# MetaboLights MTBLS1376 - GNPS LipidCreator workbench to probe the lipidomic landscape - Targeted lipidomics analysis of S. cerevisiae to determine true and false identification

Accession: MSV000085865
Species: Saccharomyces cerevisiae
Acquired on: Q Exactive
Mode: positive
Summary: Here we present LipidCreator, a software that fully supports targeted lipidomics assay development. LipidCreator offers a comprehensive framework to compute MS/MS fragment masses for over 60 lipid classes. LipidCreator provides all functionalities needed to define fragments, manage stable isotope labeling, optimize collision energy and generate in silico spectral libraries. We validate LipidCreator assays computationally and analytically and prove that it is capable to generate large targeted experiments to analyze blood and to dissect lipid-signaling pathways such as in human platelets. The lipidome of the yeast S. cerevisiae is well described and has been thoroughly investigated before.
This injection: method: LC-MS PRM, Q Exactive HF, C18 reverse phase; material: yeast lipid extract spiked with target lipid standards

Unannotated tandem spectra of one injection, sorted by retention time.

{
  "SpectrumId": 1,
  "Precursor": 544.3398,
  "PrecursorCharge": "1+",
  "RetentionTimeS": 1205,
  "ms2": [[173.8889, 59], [211.7674, 693], [211.7802, 999], [331.0350, 53], [420.7391, 53]]
}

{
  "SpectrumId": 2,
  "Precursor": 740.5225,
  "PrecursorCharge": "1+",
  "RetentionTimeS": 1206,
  "ms2": [[123.9247, 54], [190.7804, 58], [211.8684, 59], [211.9249, 295], [211.9476, 999], [211.9598, 881], [393.0818, 58], [604.3306, 79], [638.7291, 61]]
}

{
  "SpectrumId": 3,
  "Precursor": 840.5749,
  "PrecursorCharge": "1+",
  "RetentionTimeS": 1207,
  "ms2": [[148.9667, 23], [416.8434, 26], [528.7773, 306], [546.7880, 999], [563.6465, 20], [608.7420, 38], [626.7544, 82], [644.7661, 231], [712.6063, 90]]
}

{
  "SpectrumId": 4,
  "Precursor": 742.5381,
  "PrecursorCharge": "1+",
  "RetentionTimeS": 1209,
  "ms2": [[80.8763, 20], [81.9247, 21], [115.9279, 21], [211.9386, 34], [211.9474, 260], [211.9600, 440], [424.0107, 27], [450.8201, 21], [510.7689, 41], [528.7354, 40], [528.7778, 652], [546.7884, 999], [608.7430, 39], [626.5376, 24], [626.7549, 24], [633.5905, 25]]
}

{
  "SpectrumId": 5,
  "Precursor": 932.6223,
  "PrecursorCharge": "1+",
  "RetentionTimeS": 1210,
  "ms2": [[91.0005, 55], [193.1967, 53], [211.9136, 168], [211.9234, 201], [211.9473, 999], [211.9595, 561], [263.3327, 52], [276.9537, 51], [312.0109, 46], [348.6577, 51], [428.7705, 49], [443.1782, 51], [540.7767, 71], [564.0071, 54], [581.2087, 55], [604.9362, 48], [636.9579, 60], [638.7463, 53]]
}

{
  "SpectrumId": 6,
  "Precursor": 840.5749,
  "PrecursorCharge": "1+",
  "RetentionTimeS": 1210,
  "ms2": [[316.0942, 21], [345.4120, 26], [528.7795, 161], [546.7883, 999], [586.1005, 21], [608.7460, 40], [626.7553, 115], [644.7656, 232], [711.7843, 79]]
}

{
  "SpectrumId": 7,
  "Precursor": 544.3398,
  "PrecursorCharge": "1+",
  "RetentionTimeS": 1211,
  "ms2": [[70.9528, 45], [102.1201, 39], [139.9342, 44], [154.9453, 41], [159.1758, 46], [211.7670, 359], [211.7798, 999], [280.0726, 39], [442.2233, 42], [450.6775, 48]]
}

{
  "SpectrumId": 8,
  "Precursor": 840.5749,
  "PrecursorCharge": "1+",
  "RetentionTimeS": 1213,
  "ms2": [[119.8506, 21], [211.8940, 21], [211.9260, 120], [211.9483, 370], [211.9605, 247], [262.2781, 21], [418.1487, 23], [504.8506, 24], [528.7774, 175], [546.7885, 999], [608.7402, 30], [626.7537, 116], [644.7651, 274], [661.0408, 21]]
}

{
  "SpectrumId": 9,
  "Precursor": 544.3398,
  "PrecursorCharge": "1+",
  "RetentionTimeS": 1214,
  "ms2": [[153.0774, 50], [211.8957, 78], [211.9272, 325], [211.9493, 999], [211.9614, 715], [321.8073, 49]]
}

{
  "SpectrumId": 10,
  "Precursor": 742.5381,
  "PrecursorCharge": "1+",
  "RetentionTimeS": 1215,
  "ms2": [[109.0301, 25], [146.9702, 23], [198.0707, 23], [244.0429, 26], [290.8803, 28], [352.0482, 27], [448.8116, 25], [462.0483, 28], [502.5327, 24], [510.7674, 53], [528.7777, 750], [546.7886, 999], [626.7539, 33], [712.8770, 105]]
}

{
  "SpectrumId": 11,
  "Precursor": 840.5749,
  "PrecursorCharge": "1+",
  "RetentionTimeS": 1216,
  "ms2": [[413.3459, 20], [528.7785, 215], [546.7885, 999], [608.7416, 64], [626.7542, 81], [644.7639, 278], [712.7567, 21], [712.8157, 59]]
}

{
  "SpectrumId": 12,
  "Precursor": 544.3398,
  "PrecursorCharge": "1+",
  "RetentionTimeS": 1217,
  "ms2": [[51.0210, 30], [93.1103, 37], [114.1219, 33], [129.0304, 36], [211.7649, 128], [211.7767, 999], [278.7816, 36], [296.0189, 34], [427.0496, 34]]
}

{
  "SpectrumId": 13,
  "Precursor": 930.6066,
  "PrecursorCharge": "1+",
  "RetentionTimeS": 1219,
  "ms2": [[81.0366, 59], [135.9486, 50], [211.9138, 106], [211.9371, 138], [211.9447, 776], [211.9571, 999], [245.2372, 52], [336.6874, 59], [398.4194, 49], [429.8289, 53], [688.4579, 49], [737.1206, 58], [913.8896, 51]]
}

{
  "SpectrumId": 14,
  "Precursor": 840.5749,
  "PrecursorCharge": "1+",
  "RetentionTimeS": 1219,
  "ms2": [[67.9411, 21], [528.7787, 188], [546.7883, 999], [600.1351, 21], [626.7541, 112], [644.7629, 281], [712.7789, 81], [716.9120, 24]]
}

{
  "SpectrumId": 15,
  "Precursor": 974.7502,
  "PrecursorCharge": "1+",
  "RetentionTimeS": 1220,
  "ms2": [[163.9375, 42], [203.1008, 46], [211.8975, 48], [211.9077, 41], [211.9227, 75], [211.9341, 222], [211.9527, 999], [211.9642, 212], [228.0305, 42], [401.0888, 41], [892.8150, 42]]
}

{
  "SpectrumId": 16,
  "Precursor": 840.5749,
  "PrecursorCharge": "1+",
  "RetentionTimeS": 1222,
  "ms2": [[64.9141, 24], [73.9149, 21], [343.6830, 21], [404.8443, 22], [489.0190, 25], [528.7780, 194], [546.7883, 999], [608.7435, 32], [626.7545, 124], [644.7653, 281], [712.9465, 89]]
}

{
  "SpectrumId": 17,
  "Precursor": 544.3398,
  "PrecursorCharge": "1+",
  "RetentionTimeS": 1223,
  "ms2": [[53.0534, 38], [60.0912, 39], [94.0330, 39], [98.9247, 36], [111.0359, 39], [211.7714, 999], [211.7842, 201], [238.1809, 37], [260.1423, 41], [263.0596, 40], [287.0250, 44], [305.3098, 41], [426.1128, 43], [439.1899, 44], [453.1707, 46]]
}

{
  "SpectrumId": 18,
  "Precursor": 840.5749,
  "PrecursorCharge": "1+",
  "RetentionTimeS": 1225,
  "ms2": [[528.3561, 21], [528.7791, 217], [546.7883, 999], [608.7466, 25], [626.7548, 117], [644.7642, 232], [711.7979, 57]]
}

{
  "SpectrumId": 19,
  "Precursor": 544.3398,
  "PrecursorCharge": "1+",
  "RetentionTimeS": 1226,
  "ms2": [[61.9203, 59], [65.0355, 61], [74.0387, 60], [112.0116, 49], [205.9179, 49], [211.7681, 626], [211.7810, 999], [212.8507, 55], [347.2726, 69], [405.8401, 59], [531.8293, 57]]
}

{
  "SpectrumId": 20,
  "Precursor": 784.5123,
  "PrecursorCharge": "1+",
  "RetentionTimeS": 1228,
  "ms2": [[137.8819, 45], [163.1034, 47], [207.9986, 73], [211.9162, 102], [211.9477, 999], [211.9602, 564], [402.8062, 46], [718.9053, 50]]
}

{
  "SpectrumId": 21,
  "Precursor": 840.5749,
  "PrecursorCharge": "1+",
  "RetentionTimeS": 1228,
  "ms2": [[123.1172, 21], [139.0973, 21], [528.7786, 200], [546.7885, 999], [608.7441, 30], [626.7534, 126], [644.7649, 307], [712.5906, 62]]
}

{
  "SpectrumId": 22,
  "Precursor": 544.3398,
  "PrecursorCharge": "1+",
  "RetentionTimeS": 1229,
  "ms2": [[62.9747, 50], [66.9683, 50], [117.9503, 52], [211.7683, 533], [211.7813, 999], [368.9697, 68], [395.9467, 56]]
}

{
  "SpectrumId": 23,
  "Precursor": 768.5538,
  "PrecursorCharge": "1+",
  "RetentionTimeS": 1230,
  "ms2": [[105.9603, 39], [234.0540, 41], [252.9070, 42], [467.3728, 999], [495.4044, 984], [579.5348, 507], [684.8861, 47], [689.6486, 48], [712.9080, 130], [753.3829, 42]]
}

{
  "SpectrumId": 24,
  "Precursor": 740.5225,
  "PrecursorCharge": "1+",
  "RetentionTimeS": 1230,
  "ms2": [[52.9339, 38], [83.9291, 43], [211.8912, 43], [211.9184, 40], [211.9285, 162], [211.9524, 999], [298.2549, 40], [354.6790, 46]]
}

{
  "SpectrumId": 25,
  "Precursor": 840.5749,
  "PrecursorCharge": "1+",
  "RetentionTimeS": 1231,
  "ms2": [[528.7782, 225], [546.7884, 999], [608.7433, 31], [626.7552, 141], [644.7644, 250], [712.6765, 74]]
}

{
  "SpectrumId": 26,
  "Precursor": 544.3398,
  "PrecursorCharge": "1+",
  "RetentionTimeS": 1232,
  "ms2": [[53.9362, 29], [211.7655, 130], [211.7779, 999], [279.0342, 31], [468.5745, 37], [473.7593, 37]]
}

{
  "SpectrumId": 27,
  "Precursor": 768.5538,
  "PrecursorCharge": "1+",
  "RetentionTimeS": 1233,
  "ms2": [[131.1268, 51], [158.1397, 48], [174.8593, 52], [227.2607, 52], [250.7607, 58], [377.7715, 49], [467.3730, 914], [495.4042, 999], [579.5345, 567], [596.7078, 64], [628.3004, 56], [712.7729, 183]]
}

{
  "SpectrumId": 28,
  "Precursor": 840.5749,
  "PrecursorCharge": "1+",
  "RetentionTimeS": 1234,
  "ms2": [[528.7782, 212], [546.7885, 999], [608.7431, 22], [626.7550, 145], [644.7657, 235], [712.4338, 76]]
}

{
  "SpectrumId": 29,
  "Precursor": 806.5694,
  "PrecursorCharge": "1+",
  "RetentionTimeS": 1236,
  "ms2": [[211.9127, 79], [211.9496, 999], [211.9622, 722], [232.9489, 56], [378.1187, 53], [406.3031, 63], [622.2326, 53]]
}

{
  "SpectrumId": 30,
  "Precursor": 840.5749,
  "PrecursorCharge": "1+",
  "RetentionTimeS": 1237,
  "ms2": [[62.9927, 25], [77.9885, 22], [77.9996, 20], [195.9553, 22], [211.9450, 244], [211.9577, 421], [371.1696, 20], [524.8055, 25], [528.7778, 274], [546.4573, 21], [546.7883, 999], [608.7443, 41], [626.7542, 126], [634.7334, 25], [644.7654, 285], [754.0587, 27], [822.5449, 27]]
}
